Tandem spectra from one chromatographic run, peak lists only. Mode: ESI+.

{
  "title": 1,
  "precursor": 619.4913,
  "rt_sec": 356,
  "mz": [619.492,339.250,617.474,337.235,340.254,616.465,540.008,338.237],
  "I": [100.0,21.3,18.7,4.1,4.0,2.2,1.0,0.9]
}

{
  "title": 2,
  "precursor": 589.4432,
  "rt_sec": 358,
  "mz": [589.442,587.552,587.432,300.142,299.139,337.234,295.224,317.209,545.456,279.244,401.337,540.442,184.123,586.463,179.038,301.153,556.439,115.063,307.197,319.226,343.230,457.329,509.317,557.471,189.111,312.264,177.113,253.082],
  "I": [100.0,8.3,5.9,3.6,3.2,3.1,2.9,2.4,2.0,1.7,1.7,1.7,1.7,1.5,1.3,1.3,1.2,1.2,1.2,1.2,1.2,1.2,1.1,1.1,1.1,1.1,1.1,1.1]
}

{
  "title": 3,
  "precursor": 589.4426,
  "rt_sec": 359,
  "mz": [589.444,587.554,300.141,587.455,573.448,337.235,225.155,553.463,315.158,337.145,574.512,586.459,309.212,545.445,587.365,175.143,299.134,586.548,236.233,141.056,275.194,440.379,502.354,295.228,389.352,576.467,564.353,460.355],
  "I": [100.0,11.5,10.7,5.5,3.5,2.8,2.1,2.1,2.0,1.9,1.9,1.9,1.8,1.8,1.8,1.7,1.7,1.7,1.6,1.6,1.6,1.5,1.4,1.4,1.4,1.4,1.4,1.3]
}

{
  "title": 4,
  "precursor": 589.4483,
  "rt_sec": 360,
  "mz": [589.444,587.552,291.185,587.446,573.457,586.425,309.134,291.242,412.258,227.168,497.297,455.358,514.480,337.241,419.349,299.142,587.317,123.116,336.417,337.160,308.193,421.335,256.125,539.440,586.515,479.338,544.447,338.234],
  "I": [100.0,12.2,4.4,3.9,3.5,3.0,2.8,2.8,2.7,2.6,2.5,2.4,2.3,2.2,2.2,2.1,2.1,1.9,1.9,1.9,1.9,1.9,1.8,1.8,1.8,1.7,1.7,1.7]
}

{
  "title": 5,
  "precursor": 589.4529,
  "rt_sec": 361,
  "mz": [587.545,337.233,587.362,587.456,309.141,339.246,300.148,234.167,328.172,293.214,287.887,310.935,269.236,163.137,279.228,199.028,367.097,145.102,135.117,319.225,487.319,144.110,177.166,541.479,526.470,183.046,191.178,407.374],
  "I": [100.0,34.1,23.1,17.0,16.5,13.3,13.0,11.8,10.8,10.6,10.1,10.1,9.6,9.1,9.1,8.8,8.8,8.6,8.1,8.1,8.1,7.9,7.9,7.6,7.4,6.9,6.9,6.9]
}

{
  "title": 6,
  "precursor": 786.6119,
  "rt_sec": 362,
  "mz": [184.073,784.585,786.601,185.076],
  "I": [100.0,24.3,20.9,5.4]
}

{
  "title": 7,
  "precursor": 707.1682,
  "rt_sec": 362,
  "mz": [184.073,707.169,185.077,703.580,704.578,355.068,373.100,705.500,703.921,361.024,357.065,447.121,653.444,691.526,313.276,704.465,167.088,240.942,372.090],
  "I": [100.0,66.2,15.7,14.0,14.0,9.5,6.1,5.6,5.6,4.9,4.8,4.7,4.6,4.5,4.4,4.3,4.2,4.2,4.1]
}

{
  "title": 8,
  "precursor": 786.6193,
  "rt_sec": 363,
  "mz": [184.073,784.585,185.076],
  "I": [100.0,25.2,5.9]
}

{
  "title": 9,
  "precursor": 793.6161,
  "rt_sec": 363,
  "mz": [184.073,185.073,789.606],
  "I": [100.0,6.3,4.0]
}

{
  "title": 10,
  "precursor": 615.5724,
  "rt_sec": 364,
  "mz": [339.249,337.237,340.250,613.444,338.240,337.166,319.219,353.191,372.154,341.209,580.497,557.285],
  "I": [100.0,45.6,12.5,7.3,7.1,6.6,5.0,4.6,4.4,4.3,4.1,4.0]
}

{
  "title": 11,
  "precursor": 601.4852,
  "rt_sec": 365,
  "mz": [599.464,601.480,299.261,281.247,111.117,263.241,580.501,599.300,283.254,247.136,462.316],
  "I": [100.0,64.9,15.5,13.9,8.0,7.6,5.6,4.7,4.3,4.1,4.1]
}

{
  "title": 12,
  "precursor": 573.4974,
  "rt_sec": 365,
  "mz": [573.496,559.470,277.214,571.441,560.479,419.393,557.464,317.256,279.226,147.115,321.253,97.099,135.115,405.372,305.253,119.086,293.246,403.357,434.292,459.356,235.204,417.364,145.095,181.121,237.181,570.566,436.353,265.211],
  "I": [100.0,45.7,18.2,17.3,16.0,14.6,12.2,11.5,10.7,9.9,9.5,9.1,9.1,8.9,8.8,8.2,7.8,7.2,6.9,6.9,6.8,6.8,6.6,6.6,6.5,6.5,6.3,6.2]
}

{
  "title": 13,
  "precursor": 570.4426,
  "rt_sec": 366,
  "mz": [568.575,147.116,321.257,549.451,283.280,535.481,555.441,395.262,209.133,269.213,184.121,229.198,567.558,567.620,566.647,567.380,86.099,303.236,95.086,148.988,206.111,337.274,473.368,273.250,299.258,300.214,391.792,479.394],
  "I": [100.0,81.2,68.3,51.5,41.6,41.6,40.6,39.6,38.6,38.6,37.6,37.6,37.6,37.6,36.6,36.6,35.6,35.6,34.6,34.6,34.6,34.6,34.6,33.7,33.7,33.7,33.7,33.7]
}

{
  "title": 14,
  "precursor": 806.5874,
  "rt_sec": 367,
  "mz": [184.073,623.504,747.496,749.511,146.980,804.539,625.513,748.499,601.521,750.518],
  "I": [100.0,18.2,16.4,14.5,11.3,10.9,7.4,7.2,6.9,5.1]
}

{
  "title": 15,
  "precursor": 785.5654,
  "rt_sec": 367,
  "mz": [184.073,185.076,782.570],
  "I": [100.0,5.6,4.3]
}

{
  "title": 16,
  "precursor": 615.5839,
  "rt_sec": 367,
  "mz": [339.249,615.578,299.250,337.169,280.238,319.226,213.041,300.263,279.232,338.171,613.549,340.249,337.236,321.238,396.177,613.403,613.441,230.822,215.148,336.239,306.264,308.133,441.212,579.491,207.175,298.250,312.237,544.831],
  "I": [100.0,43.0,12.7,11.5,10.3,10.1,9.9,9.8,9.4,9.4,9.2,8.7,8.4,8.2,8.1,7.7,7.1,6.3,6.1,6.1,5.6,5.6,5.6,5.4,5.3,5.3,5.3,5.3]
}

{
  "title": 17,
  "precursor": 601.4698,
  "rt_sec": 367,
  "mz": [599.463,598.448,282.253,562.489,281.246,299.260,264.240,300.267,321.236,320.226,561.481],
  "I": [100.0,11.6,11.2,9.2,8.8,7.9,6.3,6.1,6.0,4.6,4.1]
}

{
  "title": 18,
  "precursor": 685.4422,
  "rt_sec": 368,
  "mz": [685.441,682.492,683.318,152.126,335.149,507.505,622.494,513.327,623.444,398.238,683.565,132.065,186.013,373.182,556.261,203.096,299.253,668.548,681.595,683.386,403.145,493.391,597.327,312.296,613.405,653.437,370.361,371.173],
  "I": [100.0,14.2,13.7,12.2,10.7,10.0,9.7,8.8,8.8,8.5,8.5,8.3,8.3,8.3,8.3,8.0,7.5,7.3,7.3,7.3,7.0,6.8,6.8,6.5,6.5,6.5,6.2,6.2]
}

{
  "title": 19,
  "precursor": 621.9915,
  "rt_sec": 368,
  "mz": [619.492,339.250,540.006,618.485,340.252],
  "I": [100.0,32.8,7.7,5.4,4.6]
}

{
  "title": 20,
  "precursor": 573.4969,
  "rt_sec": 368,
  "mz": [573.497,559.474,557.458,560.477,405.371,281.249,571.436,539.445,449.364,177.122,293.247,541.462,83.087,263.236,245.222,405.337,280.235,115.081,197.155,155.142,321.237,403.358,275.190,207.148,141.090,273.179,436.353,207.112],
  "I": [100.0,49.1,21.2,14.8,14.1,12.3,12.2,11.3,11.1,10.4,9.6,9.1,8.1,8.1,7.9,7.9,7.8,7.6,7.1,7.0,6.7,6.6,6.5,6.3,6.0,5.7,5.6,5.4]
}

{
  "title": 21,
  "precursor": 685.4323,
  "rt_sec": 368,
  "mz": [685.439,184.074,249.119,541.502,653.600,626.425,683.536,390.277,627.385,683.394,421.230,643.464,510.131,382.253,663.696,391.195,647.501,163.150,313.205,523.383,247.127,683.464,339.271,351.145,377.331,618.041,642.449,293.206],
  "I": [100.0,19.3,10.2,9.7,9.5,9.1,9.1,8.9,8.9,8.3,8.1,8.0,7.8,7.0,7.0,6.8,6.8,6.4,6.4,6.4,6.2,6.1,5.7,5.7,5.7,5.7,5.7,5.5]
}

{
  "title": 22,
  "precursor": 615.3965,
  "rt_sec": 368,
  "mz": [339.252,319.225,340.247,337.235,613.390,338.236,613.489,338.178,119.066,571.376,613.453,197.054,557.043,613.364,299.260,279.229,303.207,184.074,197.088,199.011,463.306,537.038,613.323,244.848,574.351,259.246,303.230,321.242],
  "I": [100.0,17.5,16.9,16.1,14.4,14.1,13.6,13.3,12.7,12.7,12.5,12.2,11.1,11.1,10.8,10.0,10.0,9.7,9.7,9.7,9.7,9.7,9.7,9.4,9.4,9.1,8.9,8.9]
}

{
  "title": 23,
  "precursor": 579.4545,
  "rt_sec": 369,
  "mz": [559.474,579.458,561.487,577.484,560.470,545.495,435.348,405.374,263.234,525.467,562.492,121.099,406.377,576.512,279.228,403.360,419.389,543.466,293.248,523.448,264.245,189.110,265.217,577.528,105.066,477.391,137.131,155.108],
  "I": [100.0,55.5,46.3,28.0,25.4,24.0,21.5,19.8,15.4,14.6,14.5,13.8,13.8,13.2,12.5,12.3,12.3,12.3,12.0,11.7,11.6,11.5,10.2,10.2,9.8,9.5,9.1,9.0]
}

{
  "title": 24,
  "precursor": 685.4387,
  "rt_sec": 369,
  "mz": [685.437,683.427,625.426,506.498,413.203,250.252,683.543,682.366,650.352,679.327,451.242,534.262,624.439,369.250,619.364,252.261,621.442,665.449,282.215,184.067,233.046,350.173,488.488,623.401,185.075,338.275,402.261,649.459],
  "I": [100.0,9.5,7.5,7.4,6.5,6.4,6.4,6.2,5.2,5.2,4.9,4.9,4.9,4.8,4.8,4.6,4.6,4.6,4.5,4.3,4.3,4.3,4.3,4.3,4.2,4.2,4.2,4.2]
}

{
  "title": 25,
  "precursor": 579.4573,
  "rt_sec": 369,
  "mz": [559.477,561.480,579.460,577.481,560.476,435.347,405.366,279.234,541.456,419.388,562.490,523.461,263.236,576.507,155.104,97.099,543.477,545.492,420.394,319.259,391.367,189.115,449.363,577.403,209.153,305.243,247.169,83.084],
  "I": [100.0,66.0,55.5,45.4,42.4,39.6,37.7,28.9,26.8,25.7,22.0,21.8,21.3,21.3,19.5,19.0,18.5,17.2,15.8,15.5,15.1,14.6,13.9,13.2,12.3,12.3,11.8,11.6]
}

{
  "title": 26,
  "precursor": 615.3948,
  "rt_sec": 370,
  "mz": [339.249,337.168,337.238,319.228,340.253,151.147,279.234,339.169,338.247,613.381,340.164,338.174,341.203,559.518,345.258,282.191,379.207,462.399,213.019,378.279,263.233,611.822,165.154,264.266,186.011,137.059,469.190,535.239],
  "I": [100.0,28.8,27.5,19.3,15.0,13.2,12.4,11.3,10.8,10.0,9.5,9.1,8.3,8.0,7.8,7.6,7.2,7.0,6.9,6.9,6.5,6.5,6.3,6.3,6.1,5.9,5.8,5.8]
}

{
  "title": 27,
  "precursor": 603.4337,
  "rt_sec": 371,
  "mz": [601.480,603.436,600.462,324.200,320.228,458.344,601.315],
  "I": [100.0,39.0,33.6,12.5,7.3,5.9,4.4]
}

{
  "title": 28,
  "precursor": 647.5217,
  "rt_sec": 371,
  "mz": [647.523,645.496,367.290,628.600,527.440,644.433,510.289,264.271,391.197,201.041,610.594,645.438,263.256,608.072,644.951,471.141,618.512,229.017,607.405,608.453,292.900,604.442,371.171,147.115,332.167,334.165,395.289,568.358],
  "I": [100.0,36.3,22.8,21.9,15.1,13.8,13.2,12.9,12.9,12.6,12.6,12.0,10.8,10.8,10.8,10.2,10.2,9.8,9.8,9.5,9.2,9.2,8.9,8.6,8.6,8.6,8.6,8.6]
}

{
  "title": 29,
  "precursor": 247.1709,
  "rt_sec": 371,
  "mz": [124.085,166.115,206.143,148.085,202.997,119.952],
  "I": [100.0,5.7,5.5,4.6,4.5,4.3]
}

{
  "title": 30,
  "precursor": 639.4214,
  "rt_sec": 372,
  "mz": [603.438,361.236,601.432,324.201,604.443,605.445,637.425,80.947,264.275,621.434,562.503,340.156,592.600,619.446,337.164,292.281,577.471,339.139,453.150,504.332,637.799,187.003,200.032,635.880,267.140,322.194,343.154,174.060],
  "I": [100.0,20.0,19.8,16.5,16.3,15.4,14.9,14.7,12.3,10.8,10.5,9.7,9.2,9.0,8.3,8.1,7.9,7.0,7.0,7.0,6.8,6.6,6.6,6.6,5.9,5.9,5.9,5.7]
}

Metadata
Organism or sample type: Homo sapiens
Instrument: maXis
Data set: DrugMetabolism
Tags: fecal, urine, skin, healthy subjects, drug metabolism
